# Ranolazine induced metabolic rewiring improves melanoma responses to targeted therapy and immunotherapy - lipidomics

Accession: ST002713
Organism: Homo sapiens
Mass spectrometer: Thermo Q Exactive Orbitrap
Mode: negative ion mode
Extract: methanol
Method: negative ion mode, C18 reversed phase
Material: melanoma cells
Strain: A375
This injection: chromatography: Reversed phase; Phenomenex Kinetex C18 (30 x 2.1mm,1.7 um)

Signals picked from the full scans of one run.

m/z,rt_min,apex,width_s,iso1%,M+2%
226.1196,0.05,7.2e3,3,-,-
419.3287,0.05,5.4e3,2,-,-
255.0877,0.05,6.3e3,3,-,-
209.1544,0.05,6.0e3,6,-,-
325.0787,0.05,4.9e3,3,-,-
241.1557,0.06,5.7e3,3,-,-
237.1496,0.07,6.7e3,8,-,-
210.1132,0.07,5.4e3,4,-,-
128.0705,0.07,5.9e3,4,-,-
313.1663,0.08,7.6e3,4,-,-
146.0449,0.09,6.5e3,3,-,-
177.0662,0.09,7.4e3,8,-,-
142.9431,0.09,6.6e3,3,-,-
415.3066,0.09,6.1e3,6,-,-
207.1023,0.09,5.7e3,7,-,-
141.0544,0.10,1.4e4,2,-,-
148.9692,0.10,7.6e3,4,-,-
270.1462,0.10,6.9e3,6,-,-
243.0876,0.10,6.1e3,2,-,-
180.0660,0.11,6.5e3,5,-,-
219.0881,0.11,6.5e3,5,-,-
251.2017,0.11,5.9e3,6,-,-
137.0597,0.11,6.9e3,8,-,-
373.1869,0.11,6.7e3,7,-,-
188.0923,0.11,6.2e3,5,-,-
195.0658,0.11,5.6e3,4,-,-
269.1397,0.12,9.1e3,4,-,-
387.2027,0.12,7.3e3,2,-,-
156.1021,0.12,6.5e3,8,-,-
198.8639,0.12,6.4e3,4,-,-
316.9791,0.12,5.7e3,4,-,-
237.8713,0.12,5.4e3,3,-,-
227.1400,0.13,7.2e3,5,-,-
237.1245,0.13,5.7e3,2,-,-
145.0504,0.13,9.0e3,9,-,-
192.1025,0.13,7.0e3,3,-,-
189.0300,0.13,6.1e3,5,-,-
343.2127,0.13,5.3e3,7,-,-
256.8464,0.13,5.3e3,3,-,-
314.1976,0.14,6.9e3,4,-,-
